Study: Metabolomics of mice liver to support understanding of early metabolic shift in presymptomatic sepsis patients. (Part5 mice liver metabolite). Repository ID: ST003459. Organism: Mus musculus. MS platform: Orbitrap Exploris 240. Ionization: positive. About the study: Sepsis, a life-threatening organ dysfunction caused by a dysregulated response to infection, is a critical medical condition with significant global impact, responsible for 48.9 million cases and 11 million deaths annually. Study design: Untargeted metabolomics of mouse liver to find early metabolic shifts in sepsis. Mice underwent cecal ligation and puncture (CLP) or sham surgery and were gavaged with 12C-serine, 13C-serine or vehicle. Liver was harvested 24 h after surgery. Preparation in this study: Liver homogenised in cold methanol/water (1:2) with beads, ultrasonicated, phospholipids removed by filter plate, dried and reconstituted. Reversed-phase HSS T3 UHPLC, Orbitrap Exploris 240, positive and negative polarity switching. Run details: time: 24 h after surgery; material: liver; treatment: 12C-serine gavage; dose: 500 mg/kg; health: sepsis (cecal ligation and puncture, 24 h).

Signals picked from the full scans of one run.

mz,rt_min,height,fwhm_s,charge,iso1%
188.068,5.57,3.5e5,3,-,-
149.060,5.57,2.1e5,3,-,-
266.011,5.57,1.9e5,3,-,-
131.049,5.57,1.4e5,3,-,-
101.060,5.57,9.7e4,5,-,-
231.084,5.57,7.9e4,4,-,-
208.133,5.58,2.4e5,5,1,16
272.106,5.58,1.8e5,3,-,-
188.092,5.58,9.9e4,3,-,-
184.170,5.58,5.7e4,3,-,-
384.772,5.59,2.2e5,3,2,52
249.127,5.59,1.8e5,3,-,-
247.116,5.59,6.5e4,3,-,-
300.217,5.60,2.0e5,3,-,-
221.170,5.60,1.4e5,2,-,-
100.112,5.60,1.0e5,161,-,-
232.154,5.62,3.6e5,4,-,-
222.149,5.62,2.3e5,4,1,13
241.155,5.62,6.0e4,6,-,-
264.873,5.63,1.7e5,107,-,-
369.255,5.63,1.2e5,3,-,-
359.104,5.63,8.8e4,3,-,-
260.160,5.63,5.9e4,6,-,-
484.828,5.63,5.4e4,28,-,-
264.159,5.64,1.4e5,4,-,-
263.889,5.64,1.4e5,77,-,-
302.219,5.64,9.4e4,3,-,-
253.118,5.65,3.0e5,3,-,-
136.112,5.65,7.7e4,11,-,-
302.196,5.66,6.4e5,3,1,17
100.076,5.66,1.9e5,66,-,-
334.186,5.67,2.3e5,3,-,-
281.150,5.67,1.6e5,3,-,-
272.106,5.67,8.1e4,3,-,-
212.149,5.67,6.3e4,4,-,-
153.041,5.67,5.9e4,3,-,-
133.086,5.69,5.9e5,4,1,6
219.134,5.69,3.3e5,3,-,-
217.105,5.69,2.5e5,4,-,-
177.112,5.69,2.4e5,4,-,-
241.215,5.69,1.7e5,4,-,-
114.066,5.69,8.3e4,21,-,-
377.146,5.70,1.7e5,3,-,-
137.046,5.70,1.4e5,4,-,-
251.077,5.70,1.3e5,3,-,-
494.261,5.70,9.6e4,3,-,-
318.191,5.71,9.1e4,3,-,-
203.139,5.73,3.0e5,3,-,-
246.145,5.73,1.6e5,4,-,-
256.850,5.75,2.8e5,4,3,45
161.071,5.75,1.1e5,3,-,-
300.202,5.76,3.1e5,3,-,-
283.175,5.76,1.8e5,3,-,-
250.144,5.76,7.4e4,10,-,-
283.104,5.78,1.8e5,3,-,-
261.144,5.78,6.8e4,3,-,-
242.100,5.79,6.6e5,3,1,10
260.160,5.79,5.6e5,3,1,11
202.107,5.79,2.5e5,4,-,-
90.055,5.79,1.9e5,3,-,-
243.134,5.79,1.5e5,3,-,-
242.150,5.79,1.4e5,3,-,-
184.097,5.79,9.7e4,4,-,-
269.159,5.81,4.6e5,6,1,13
237.123,5.81,2.1e5,3,-,-
196.097,5.82,2.5e5,3,-,-
249.127,5.82,8.5e4,3,-,-
360.217,5.82,7.3e4,3,-,-
221.170,5.83,4.2e5,3,-,-
234.178,5.83,1.1e5,3,-,-
467.348,5.83,8.8e4,3,-,-
206.139,5.84,1.7e5,5,-,-
659.372,5.84,1.1e5,2,-,-
189.123,5.84,7.9e4,3,-,-
165.112,5.84,6.6e4,5,-,-
208.097,5.85,1.6e5,3,-,-
223.108,5.85,1.2e5,3,1,20
477.234,5.85,6.5e4,4,-,-
203.139,5.87,5.8e5,3,1,8
132.102,5.87,1.3e5,5,-,-
373.244,5.87,7.8e4,3,-,-
115.039,5.88,2.6e5,3,-,-
252.109,5.88,1.5e5,5,-,-
256.850,5.89,4.8e5,3,3,49
233.150,5.89,4.1e5,3,-,-
300.217,5.89,3.6e5,3,-,-
304.176,5.89,3.4e5,4,1,14
269.159,5.91,3.6e5,3,1,14
235.118,5.91,6.7e4,4,-,-
253.128,5.92,6.8e5,3,1,12
270.155,5.92,1.9e5,3,-,-
300.200,5.92,8.2e4,4,-,-
375.767,5.92,5.5e4,4,-,-
159.102,5.94,3.4e5,4,-,-
258.170,5.94,2.2e5,3,-,-
85.065,5.94,1.6e5,3,-,-
264.188,5.94,1.2e5,3,-,-
276.180,5.94,7.7e4,3,-,-
71.049,5.94,7.0e4,5,-,-
231.170,5.95,3.0e5,4,-,-
95.060,5.95,6.1e4,6,-,-
344.228,5.96,3.6e5,2,-,-
250.093,5.96,3.0e5,2,-,-
526.361,5.97,1.7e5,8,2,82
243.134,5.98,2.8e5,3,-,-
261.144,5.98,1.8e5,3,-,-
183.149,5.98,1.7e5,3,-,-
165.112,5.98,1.6e5,3,-,-
336.203,5.98,9.0e4,3,-,-
103.075,5.98,6.7e4,6,-,-
199.108,5.98,6.3e4,4,-,-
86.096,6.00,3.4e5,3,-,-
256.091,6.00,2.6e5,3,-,-
225.121,6.00,2.2e5,3,-,-
233.149,6.00,1.3e5,5,-,-
256.175,6.01,6.4e5,3,1,14
133.086,6.01,4.7e5,3,-,-
177.112,6.01,1.4e5,3,-,-
261.131,6.01,1.4e5,3,-,-
195.113,6.01,8.5e4,3,-,-
538.810,6.02,3.3e5,3,2,56
247.129,6.02,2.5e5,3,-,-
362.759,6.02,8.0e4,3,-,-
186.112,6.02,6.8e4,4,-,-
168.102,6.02,5.3e4,4,-,-
351.243,6.03,2.1e5,4,3,72
375.767,6.03,9.6e4,3,-,-
302.207,6.03,7.9e4,3,-,-
178.134,6.03,6.0e4,4,-,-
269.197,6.03,5.7e4,4,-,-
274.176,6.04,1.1e5,3,-,-
313.186,6.05,3.6e5,4,1,16
235.111,6.05,2.6e5,3,1,10
330.212,6.05,1.4e5,5,-,-
208.133,6.05,1.2e5,8,-,-
253.118,6.07,3.0e5,3,-,-
295.165,6.07,1.6e5,3,-,-
292.201,6.07,1.2e5,3,-,-
347.145,6.07,1.2e5,4,-,-
410.227,6.07,1.1e5,3,-,-
168.138,6.08,6.4e4,10,-,-
302.219,6.09,2.0e5,3,-,-
500.259,6.09,1.6e5,3,2,51
563.665,6.09,1.5e5,3,3,88
280.129,6.09,1.1e5,3,-,-
328.160,6.10,1.9e5,3,-,-
388.254,6.11,3.2e5,3,-,-
135.102,6.11,2.9e5,8,-,-
157.083,6.11,2.0e5,7,-,-
294.145,6.11,1.2e5,3,-,-
152.128,6.11,7.0e4,8,-,-
222.149,6.12,3.9e5,3,1,14
113.096,6.12,3.5e5,5,1,8
158.118,6.12,3.0e5,5,1,9
117.091,6.12,2.0e5,8,-,-
177.112,6.12,1.7e5,4,-,-
95.086,6.12,1.5e5,6,-,-
574.329,6.12,1.4e5,3,2,76
276.180,6.12,9.9e4,3,-,-
203.091,6.12,8.8e4,3,-,-
114.066,6.12,7.7e4,15,-,-
219.123,6.12,5.4e4,8,-,-
313.186,6.14,3.5e5,3,-,-
203.139,6.14,2.5e5,5,-,-
263.142,6.14,2.1e5,3,-,-
459.617,6.14,1.1e5,2,-,-
235.111,6.14,9.3e4,3,-,-
241.095,6.14,8.5e4,6,-,-
445.971,6.14,8.1e4,7,-,-
125.107,6.14,5.8e4,7,-,-
314.181,6.15,5.4e5,3,-,-
297.154,6.15,4.3e5,3,-,-
282.170,6.16,1.9e5,4,-,-
227.079,6.16,1.1e5,3,-,-
146.060,6.16,1.0e5,3,-,-
231.170,6.17,4.5e5,3,-,-
229.155,6.17,3.7e5,5,1,12
179.128,6.17,1.6e5,4,-,-
295.165,6.17,1.4e5,3,-,-
387.271,6.17,1.1e5,3,-,-
184.144,6.17,9.7e4,4,-,-
368.229,6.17,7.0e4,3,-,-
201.110,6.17,5.5e4,3,-,-
708.076,6.18,3.2e5,3,3,106
531.560,6.18,1.5e5,3,-,-
531.309,6.18,1.4e5,3,2,65
445.636,6.18,1.0e5,7,-,-
159.102,6.18,8.5e4,9,-,-
209.138,6.19,3.8e5,3,-,-
237.123,6.19,3.2e5,3,-,-
177.076,6.19,1.1e5,4,-,-
166.086,6.19,7.9e4,3,-,-
86.096,6.20,6.3e5,3,-,-
267.134,6.20,4.0e5,3,-,-
171.115,6.20,1.2e5,3,-,-
382.227,6.20,1.1e5,3,-,-
649.346,6.20,9.4e4,3,3,113
473.760,6.20,7.1e4,2,-,-
114.066,6.21,8.9e4,60,-,-
109.101,6.21,8.6e4,3,-,-
